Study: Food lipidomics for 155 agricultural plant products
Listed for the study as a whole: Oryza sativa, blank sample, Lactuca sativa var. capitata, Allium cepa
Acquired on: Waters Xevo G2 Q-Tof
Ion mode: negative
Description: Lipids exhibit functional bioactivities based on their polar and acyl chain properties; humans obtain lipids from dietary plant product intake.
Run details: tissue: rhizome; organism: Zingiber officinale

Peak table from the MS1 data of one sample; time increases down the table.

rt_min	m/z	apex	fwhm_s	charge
9.34	142.885	3.7e2	2	-
9.34	146.876	3.5e2	2	-
9.35	146.964	2.5e2	4	-
9.35	485.280	2.8e2	1	-
9.35	102.930	1.7e2	2	-
9.36	144.883	2.6e2	4	-
9.36	221.845	2.3e2	2	-
9.36	137.006	1.9e2	1	-
9.36	182.838	2.9e2	2	-
9.36	219.842	2.6e2	2	-
9.37	673.474	2.8e2	6	-
9.37	734.469	1.9e2	3	-
9.37	134.894	1.8e2	2	-
9.38	696.464	3.2e2	2	-
9.38	699.469	2.9e2	2	-
9.39	322.718	4.6e2	1	-
9.40	300.203	1.6e2	2	-
9.40	142.883	3.3e2	3	-
9.41	221.849	1.9e2	3	-
9.42	696.474	4.2e2	2	-
9.42	101.935	2.2e2	3	-
9.42	320.711	3.2e2	4	-
9.43	696.461	7.8e2	1	-
9.43	162.894	2.1e2	1	-
9.44	199.808	3.3e2	2	-
9.44	124.054	3.2e2	3	-
9.45	299.199	6.4e2	9	-
9.45	134.035	1.9e2	2	-
9.45	669.453	1.8e2	2	-
9.45	159.973	1.7e2	2	-
9.46	136.050	3.0e2	4	-
9.46	324.715	3.2e2	2	-
9.46	231.935	1.8e2	1	-
9.47	180.841	7.1e2	2	-
9.47	221.845	2.5e2	2	-
9.47	146.970	2.4e2	2	-
9.47	199.804	1.8e2	2	-
9.48	197.809	5.4e2	3	-
9.48	221.837	2.1e2	1	-
9.48	699.482	2.0e2	1	-
9.48	693.445	2.6e2	3	-
9.48	286.752	1.7e2	2	-
9.49	146.966	1.6e2	1	-
9.50	123.059	1.8e2	2	-
9.50	144.880	3.4e2	4	-
9.50	319.228	1.8e2	3	-
9.50	187.944	2.4e2	1	-
9.51	109.037	5.0e2	3	-
9.51	219.851	2.8e2	1	-
9.52	139.007	2.9e2	1	-
9.52	698.485	2.6e2	1	-
9.52	159.975	2.4e2	3	-
9.52	300.208	1.6e2	2	-
9.53	157.931	1.8e2	2	-
9.53	148.052	4.0e2	2	-
9.53	187.941	2.2e2	2	-
9.53	756.444	2.1e2	2	-
9.55	134.894	3.4e2	2	-
9.55	101.933	1.7e2	3	-
9.56	195.812	4.6e2	7	-
9.56	144.877	2.7e2	3	-
9.57	197.804	3.2e2	3	-
9.57	219.844	2.7e2	5	-
9.57	735.452	2.0e2	2	-
9.58	106.041	1.8e2	4	-
9.59	734.476	2.5e2	2	-
9.59	286.752	2.0e2	2	-
9.59	142.883	2.3e2	4	-
9.59	697.490	2.1e2	3	-
9.59	136.053	2.1e2	2	-
9.59	137.006	1.7e2	2	-
9.59	197.812	4.8e2	1	-
9.59	485.290	2.2e2	2	-
9.60	199.805	4.5e2	2	-
9.60	221.844	2.8e2	5	-
9.61	299.200	5.7e2	8	-
9.61	146.879	3.3e2	2	-
9.62	319.225	2.6e2	1	-
9.62	157.934	1.8e2	1	-
9.63	673.474	2.6e2	3	-
9.64	322.712	3.4e2	2	-
9.64	121.040	2.5e2	1	-
9.65	756.442	1.7e2	3	-
9.65	144.882	4.3e2	2	-
9.65	142.884	2.5e2	2	-
9.65	758.453	1.8e2	3	-
9.66	320.716	3.6e2	2	-
9.66	148.052	2.5e2	2	-
9.66	195.809	3.7e2	2	-
9.66	199.808	2.4e2	2	-
9.67	669.446	2.6e2	2	-
9.67	322.720	4.5e2	1	-
9.67	136.050	1.6e2	1	-
9.69	674.478	2.4e2	1	-
9.69	673.479	2.4e2	3	-
9.69	159.973	1.8e2	2	-
9.70	142.881	3.1e2	1	-
9.71	130.040	2.3e2	2	-
9.71	106.043	2.0e2	3	-
9.71	199.806	4.2e2	2	-
9.71	221.844	1.7e2	2	-
9.71	324.723	1.6e2	3	-
9.71	696.467	5.3e2	4	-
9.71	485.282	2.8e2	1	-
9.72	144.884	3.9e2	2	-
9.73	197.805	3.0e2	2	-
9.73	1411.072	2.2e2	3	-
9.73	780.445	1.8e2	3	-
9.74	698.471	3.0e2	1	-
9.74	123.055	2.4e2	1	-
9.74	257.824	3.0e2	1	-
9.74	672.465	8.0e2	4	-
9.74	299.201	6.8e2	4	-
9.74	134.039	1.6e2	3	-
9.74	263.886	1.6e2	3	-
9.75	136.054	1.7e2	2	-
9.75	139.012	1.6e2	3	-
9.76	219.845	3.9e2	1	-
9.76	231.931	1.9e2	2	-
9.76	134.894	1.9e2	1	-
9.76	669.463	1.7e2	2	-
9.76	669.448	2.6e2	4	-
9.76	124.054	1.8e2	2	-
9.77	322.719	3.3e2	5	-
9.78	757.442	2.1e2	1	-
9.79	672.463	5.3e2	5	-
9.79	195.809	4.0e2	3	-
9.79	696.457	2.4e2	2	-
9.79	101.937	1.9e2	2	-
9.79	693.447	1.8e2	5	-
9.79	697.472	4.0e2	2	-
9.80	199.803	3.9e2	2	-
9.80	142.883	2.2e2	2	-
9.81	197.807	4.7e2	2	-
9.81	255.822	2.0e2	1	-
9.81	135.051	1.6e2	3	-
9.81	159.972	2.2e2	1	-
9.81	320.720	3.2e2	4	-
9.81	144.885	2.8e2	2	-
9.82	134.033	4.5e2	1	-
9.82	697.482	3.8e2	3	-
9.82	693.434	2.1e2	2	-
9.82	187.945	2.3e2	4	-
9.84	299.199	5.3e2	4	-
9.84	142.885	2.4e2	1	-
9.84	106.045	2.8e2	1	-
9.84	146.970	2.6e2	2	-
9.85	159.976	3.1e2	1	-
9.85	221.846	2.6e2	2	-
9.85	159.892	1.7e2	2	-
9.85	124.055	1.7e2	3	-
9.85	109.037	4.7e2	3	-
9.85	123.057	2.0e2	3	-
9.85	107.023	1.6e2	1	-
9.86	485.280	1.9e2	2	-
9.86	693.456	3.3e2	1	-
9.87	320.711	2.9e2	2	-
9.88	199.806	3.3e2	2	-
9.88	756.438	3.1e2	1	-
9.88	144.884	2.8e2	1	-
9.88	134.038	2.8e2	2	-
9.89	195.815	3.6e2	2	-
9.89	757.446	2.8e2	2	-
9.89	182.836	2.4e2	4	-
9.89	734.444	2.6e2	2	-
9.89	127.050	1.9e2	3	-
9.89	146.964	1.7e2	7	-
9.89	187.940	1.9e2	4	-
9.89	300.208	1.9e2	3	-
9.90	299.206	4.8e2	3	-
9.90	672.460	4.8e2	3	-
9.90	144.881	3.6e2	2	-
9.90	195.803	3.0e2	3	-
9.91	698.480	2.3e2	2	-
9.91	102.933	1.7e2	2	-
9.91	756.449	1.6e2	2	-
9.91	299.199	8.1e2	4	-
9.93	195.812	7.6e2	3	-
9.93	123.057	3.8e2	1	-
9.93	697.492	2.6e2	2	-
9.93	124.053	1.9e2	3	-
9.93	257.822	1.7e2	2	-
9.93	696.467	4.2e2	5	-
9.93	485.282	2.5e2	2	-
9.94	144.884	4.2e2	1	-
9.94	673.458	2.0e2	2	-
9.94	322.718	3.2e2	5	-
9.95	219.846	2.8e2	1	-
9.95	669.452	2.2e2	1	-
9.95	672.462	4.9e2	1	-
9.96	144.879	3.6e2	3	-
9.96	107.023	3.5e2	2	-
9.97	221.844	3.2e2	4	-
9.97	139.009	2.9e2	1	-
9.97	101.938	2.1e2	1	-
9.97	134.037	1.8e2	2	-
9.97	673.475	1.8e2	1	-
9.98	322.712	4.5e2	2	-
9.98	697.482	2.4e2	2	-
9.99	195.808	3.3e2	3	-
9.99	106.039	1.9e2	2	-
9.99	127.048	1.7e2	2	-
9.99	672.462	4.2e2	1	1
10.00	144.883	3.5e2	3	-
10.00	142.884	2.2e2	2	-
10.00	870.627	1.7e2	2	-
10.00	219.840	2.6e2	2	-
10.00	320.720	3.8e2	2	-
10.00	109.036	3.0e2	1	-
10.01	299.205	4.5e2	3	-
10.01	696.466	3.6e2	3	-
10.02	669.439	2.4e2	2	-
10.02	106.043	2.1e2	2	-
10.02	146.964	1.8e2	1	-
10.03	123.057	1.9e2	2	-
10.03	322.720	3.7e2	2	-
10.03	148.051	2.4e2	2	-
10.05	673.478	3.1e2	2	-
10.05	101.930	2.3e2	1	-
10.05	134.037	2.0e2	1	-
10.05	121.044	2.0e2	2	-
10.05	124.050	1.7e2	3	-
10.05	756.430	2.5e2	1	-
10.06	672.472	6.4e2	1	-
10.06	197.806	5.0e2	1	-
10.06	219.844	5.0e2	1	-
10.06	195.811	2.5e2	3	-
10.06	201.959	1.9e2	1	-
10.07	180.841	6.2e2	4	-
10.07	669.439	3.3e2	1	-
10.07	826.559	2.6e2	1	-
10.07	324.716	1.7e2	3	-
10.07	320.718	3.6e2	2	-
10.08	146.968	2.5e2	2	-
10.08	136.053	2.2e2	3	-
10.08	157.928	2.0e2	2	-
10.08	693.453	1.7e2	2	-
10.09	221.845	2.4e2	4	-
10.09	158.977	8.5e2	1	-
10.09	261.890	3.1e2	1	-
10.10	199.803	3.8e2	2	-
10.10	158.973	6.1e2	2	-
10.12	299.205	5.3e2	2	-
10.12	142.881	4.0e2	2	-
10.12	195.815	5.3e2	4	-
10.12	693.448	2.6e2	3	-
10.13	134.039	1.8e2	1	-
10.13	136.051	2.9e2	2	-
10.15	697.468	5.3e2	2	-
10.15	320.714	4.0e2	2	-
10.15	180.841	7.9e2	4	-
10.15	756.440	1.8e2	4	-
10.15	144.880	4.8e2	5	-
10.15	187.941	1.9e2	1	-
10.16	106.042	1.9e2	2	-
10.16	159.981	5.9e2	1	-
10.16	219.847	3.9e2	1	-
10.16	167.876	2.7e2	1	-
10.17	669.447	2.2e2	3	-
10.17	219.844	1.8e2	1	-
10.18	124.055	2.1e2	1	-
10.18	696.479	2.6e2	3	-
10.18	320.717	2.6e2	4	-
10.19	322.715	2.9e2	3	-
10.20	299.206	4.0e2	2	-
10.20	197.808	7.4e2	2	-
10.20	695.468	7.1e2	5	-
10.20	430.624	2.0e2	1	-
10.21	672.467	4.8e2	5	1
10.21	146.966	3.2e2	6	-
10.21	139.007	2.4e2	2	-
10.22	322.711	3.7e2	4	-
10.22	693.439	3.1e2	3	-
10.22	121.038	1.6e2	2	-
10.23	157.931	1.8e2	2	-
10.23	299.201	6.4e2	3	-
10.24	697.473	2.6e2	2	-
10.24	694.457	2.1e2	2	-
10.25	162.839	2.4e2	3	-
10.25	696.458	2.3e2	2	-
10.25	673.462	1.9e2	3	-
10.26	109.038	3.9e2	3	-
10.26	101.938	2.6e2	2	-
10.26	696.469	5.1e2	4	-
10.27	109.045	3.8e2	2	-
10.27	142.884	3.2e2	5	-
10.28	669.446	3.8e2	1	-
10.28	107.025	2.1e2	3	-
10.28	197.809	3.7e2	3	-
10.29	142.886	3.0e2	2	-
10.29	144.884	3.2e2	1	-
10.30	195.811	3.2e2	3	-
10.31	319.232	3.9e2	2	-
10.31	146.965	2.3e2	4	-
10.31	324.715	1.7e2	2	-
10.31	734.456	4.2e2	2	-
10.31	255.821	1.7e2	3	-
10.32	123.059	1.7e2	1	-
10.32	121.039	2.0e2	2	-
10.33	672.467	4.1e2	5	-
10.33	197.807	3.6e2	5	-
10.33	101.933	1.7e2	2	-
10.35	696.477	4.2e2	1	-
10.35	199.807	1.9e2	1	-
10.35	221.841	1.7e2	3	-
10.36	219.844	2.9e2	2	-
10.36	320.718	3.4e2	2	-
10.36	159.975	2.5e2	1	-
10.36	187.944	2.1e2	3	-
10.36	693.450	2.0e2	4	-
10.37	669.455	2.4e2	1	-
10.37	199.804	1.7e2	1	-
10.38	142.878	4.7e2	1	-
10.38	696.470	3.2e2	2	-
10.38	673.462	2.1e2	3	-
10.38	735.470	1.9e2	2	-
10.39	127.049	2.2e2	2	-
10.39	146.965	1.8e2	1	-
10.41	144.880	7.3e2	2	-
10.41	299.203	4.7e2	2	1
10.41	146.971	2.1e2	2	-
10.42	245.947	2.4e2	2	-
10.43	756.432	2.3e2	2	-
10.43	695.456	5.0e2	2	-
10.43	195.812	3.6e2	1	-
10.44	672.461	6.0e2	1	-
10.44	146.880	1.7e2	2	-
10.44	697.475	2.4e2	4	-
10.44	130.040	1.6e2	2	-
10.45	324.705	3.4e2	1	-
10.45	142.882	3.4e2	1	-
10.46	109.046	3.5e2	1	-
10.46	322.715	3.3e2	8	-
10.46	399.930	2.8e2	2	-
10.46	219.844	4.2e2	5	-
10.46	160.840	2.9e2	2	-
10.46	197.811	2.7e2	2	-
10.47	673.479	4.2e2	1	-
10.48	320.716	3.4e2	3	-
10.48	199.805	1.8e2	1	-
10.48	322.721	2.4e2	2	-
10.48	696.457	1.9e2	2	-
10.49	116.028	2.1e2	2	-
10.49	160.054	1.7e2	2	-
10.50	187.939	4.0e2	1	-
10.50	693.453	4.9e2	2	-
10.51	109.045	5.2e2	2	-
10.51	261.883	1.6e2	4	-
10.51	695.463	6.6e2	9	-
10.51	197.809	3.9e2	6	-
10.52	142.880	3.2e2	4	-
10.52	299.201	5.2e2	5	-
10.52	288.756	3.2e2	3	-
10.52	123.057	1.9e2	3	-
10.52	106.040	1.8e2	4	-
10.53	669.453	2.4e2	3	-
10.53	182.840	2.0e2	4	-
10.54	320.720	3.7e2	1	-
10.54	699.510	2.4e2	2	-
10.55	109.041	5.5e2	3	-
10.55	672.472	4.3e2	6	-
10.56	101.934	2.0e2	4	-
10.56	199.807	2.8e2	1	-
10.56	142.884	2.9e2	2	-
10.56	139.010	2.1e2	2	-
10.57	146.966	3.7e2	1	-
10.57	485.284	2.4e2	2	-
10.57	221.844	2.5e2	1	-
10.57	136.051	1.8e2	2	-
10.58	195.808	4.2e2	3	-
10.58	133.043	1.9e2	1	-
10.58	146.971	2.0e2	1	-
10.59	695.467	6.9e2	4	-
10.59	693.449	2.0e2	2	-
10.59	322.717	3.8e2	2	-
10.60	195.812	2.9e2	5	-
10.60	130.042	2.4e2	2	-
10.60	734.477	2.0e2	3	-
10.61	758.463	1.8e2	3	-
10.61	143.034	2.0e2	3	-
10.62	139.013	2.2e2	3	-
10.63	100.936	5.9e2	2	-
10.63	299.201	5.0e2	4	-
10.64	180.843	7.8e2	3	-
10.64	146.966	2.6e2	4	-
10.64	142.881	2.9e2	2	-
10.65	221.837	1.7e2	4	-
10.65	109.042	4.7e2	3	-
10.65	139.005	2.1e2	2	-
10.65	107.027	1.8e2	1	-
10.65	669.457	3.3e2	1	-
10.66	695.474	4.5e2	2	-
10.67	756.447	2.5e2	2	-
10.67	148.053	2.4e2	2	-
10.67	758.469	3.1e2	1	-
10.68	697.480	3.5e2	2	-
10.68	669.445	2.0e2	2	-
10.68	197.809	2.9e2	5	-
10.69	134.897	2.2e2	2	-
10.69	195.810	2.1e2	2	-
